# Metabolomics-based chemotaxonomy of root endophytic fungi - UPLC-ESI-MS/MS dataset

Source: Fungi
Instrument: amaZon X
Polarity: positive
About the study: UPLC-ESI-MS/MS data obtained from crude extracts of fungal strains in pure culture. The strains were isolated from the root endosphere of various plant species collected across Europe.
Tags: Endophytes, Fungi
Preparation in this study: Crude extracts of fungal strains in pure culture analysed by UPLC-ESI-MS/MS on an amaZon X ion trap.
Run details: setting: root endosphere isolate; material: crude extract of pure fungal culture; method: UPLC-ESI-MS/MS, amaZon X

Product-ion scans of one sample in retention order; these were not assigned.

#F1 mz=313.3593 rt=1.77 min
mz,intensity
298.052,7
297.224,23
296.270,90
295.112,97
294.251,15
286.699,19
284.020,6
279.178,27
277.991,17
275.115,20
268.147,13
267.243,13
266.898,9
258.182,16
257.209,100
246.116,40
243.051,7
242.147,34
237.116,19
231.022,27
227.077,27
215.149,18
214.833,7
201.928,29
199.928,16
198.990,10
174.147,13
172.083,6
164.954,18
163.084,10
158.928,36
137.997,33
137.014,29
123.054,38
121.146,12
109.058,74

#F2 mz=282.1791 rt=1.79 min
mz,intensity
265.163,93
264.145,13
263.276,9
263.025,4
262.806,7
262.224,28
254.990,5
250.147,9
248.193,18
247.196,100
245.219,17
237.021,5
211.241,7
185.052,4
184.054,4
182.029,14
181.058,14
180.047,53
177.023,9
167.022,6
164.116,9
163.150,12
162.866,18
154.958,8
153.958,4
153.056,11
149.153,40
147.928,12
142.928,4
137.086,15
135.085,15
127.119,4
121.148,10
111.022,14
109.052,20
106.991,10

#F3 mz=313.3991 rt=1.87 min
mz,intensity
297.023,29
296.281,100
294.246,7
286.210,22
283.804,13
283.209,45
273.990,21
269.294,9
269.083,9
268.127,47
267.081,7
257.045,37
253.273,10
253.137,11
226.178,25
213.116,19
209.867,19
207.053,12
205.209,17
201.176,60
195.116,21
187.239,10
179.084,17
177.147,40
172.147,17
171.116,29
165.084,5
160.084,28
157.053,12
147.022,16
137.046,33
131.147,36
123.055,12
117.071,14
111.146,28
109.144,16

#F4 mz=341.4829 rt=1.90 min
mz,intensity
326.678,20
326.208,10
324.897,18
323.184,100
322.709,21
322.084,32
320.387,56
314.344,3
314.147,21
312.272,33
307.959,62
305.335,68
304.833,17
296.205,17
295.174,6
284.116,45
281.147,26
279.866,27
267.954,7
243.084,13
237.991,34
228.084,17
210.085,29
203.176,13
190.928,17
179.054,23
160.084,42
147.990,43
126.047,7
117.021,21
114.865,21
107.146,49
102.114,12

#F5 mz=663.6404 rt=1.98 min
mz,intensity
648.147,5
646.554,4
638.878,7
625.898,7
620.554,5
615.959,4
610.246,5
609.556,8
608.358,15
607.523,11
607.344,100
606.868,7
601.577,6
594.834,5
589.808,9
586.836,5
579.116,6
566.894,7
557.711,9
552.321,26
551.452,5
551.259,41
550.994,19
550.525,5
549.346,7
548.772,10
496.267,28
495.408,4
495.185,20
449.151,4
436.116,7
338.335,5
336.225,6
312.178,5
267.029,6
218.008,5

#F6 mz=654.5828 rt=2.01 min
mz,intensity
635.928,65
635.288,44
629.709,56
627.303,38
618.042,37
615.286,27
596.085,69
593.441,37
582.056,40
556.022,41
548.182,45
541.242,35
535.148,57
521.087,25
509.053,28
494.460,38
485.991,40
469.116,39
447.278,67
446.215,60
445.006,48
430.084,25
426.897,31
399.834,28
383.839,43
377.991,28
362.866,32
362.209,35
337.211,33
318.990,43
298.116,49
279.053,62
228.167,66
214.241,46
210.173,100
200.022,45

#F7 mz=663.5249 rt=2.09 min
mz,intensity
647.678,4
647.084,4
646.149,5
644.848,9
644.036,6
625.678,10
624.834,4
617.797,10
608.300,33
607.285,100
603.147,10
572.183,5
571.959,5
552.224,12
551.332,78
550.305,6
549.150,11
548.772,5
529.367,12
526.657,6
501.303,4
499.085,5
497.366,8
496.160,13
495.253,20
476.116,5
467.558,8
442.741,5
432.335,7
423.084,5
406.147,5
403.928,4
374.460,5
339.241,7
336.185,10
334.242,5

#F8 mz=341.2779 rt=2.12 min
mz,intensity
326.803,21
324.278,29
323.933,49
322.233,46
321.870,8
316.835,39
312.053,35
309.892,26
308.834,34
305.145,9
304.231,48
303.145,13
298.864,14
296.178,15
287.240,34
285.213,16
284.240,14
282.184,53
280.146,13
268.896,11
267.148,12
249.022,31
245.054,11
237.053,100
235.272,49
207.960,20
201.990,28
193.209,31
170.209,25
166.116,53
165.084,25
164.146,9
163.143,11
150.991,40
144.959,31
122.084,64

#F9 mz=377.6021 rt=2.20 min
mz,intensity
375.460,9
361.259,5
360.327,17
360.022,6
359.272,11
355.152,10
351.334,5
331.235,8
322.025,8
321.084,7
315.991,8
297.268,13
295.176,23
294.147,9
293.164,18
279.959,9
253.220,13
252.203,10
251.160,100
249.960,17
237.252,9
235.241,9
227.168,5
226.035,15
215.241,5
211.158,21
197.053,26
196.085,10
191.084,5
185.038,7
180.897,9
171.089,33
159.124,13
157.965,8
157.073,11
123.084,8

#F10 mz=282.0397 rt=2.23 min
mz,intensity
265.209,100
264.306,8
263.953,21
263.239,71
262.922,11
262.070,19
252.084,8
247.178,70
238.945,14
231.147,12
226.209,8
223.171,8
222.053,12
220.069,14
216.022,11
209.241,11
200.897,12
198.203,8
195.131,23
191.178,8
180.961,5
180.029,79
177.154,8
175.053,13
174.022,10
167.131,25
165.087,19
164.897,17
163.144,9
161.105,7
159.084,9
151.115,6
149.022,13
132.995,29
128.051,6
125.060,8

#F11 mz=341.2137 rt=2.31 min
mz,intensity
339.709,22
326.022,19
324.186,25
323.959,42
323.250,6
323.016,36
321.240,10
314.147,39
313.147,15
304.897,26
296.334,14
281.208,8
279.928,31
265.143,100
263.051,11
249.123,24
237.081,4
229.146,17
225.112,5
222.928,43
205.834,16
195.208,20
191.240,15
161.053,27
141.079,5
138.022,17
136.928,99
135.146,54
123.024,84
121.143,7
108.934,33

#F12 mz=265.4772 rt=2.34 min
mz,intensity
248.208,17
247.253,99
246.976,53
246.211,35
245.803,15
235.927,7
223.069,58
207.105,51
206.148,93
205.090,26
203.084,38
198.927,6
186.989,6
178.114,5
177.146,10
165.084,11
163.990,16
163.128,39
135.146,8
131.139,74
114.049,100
113.080,80
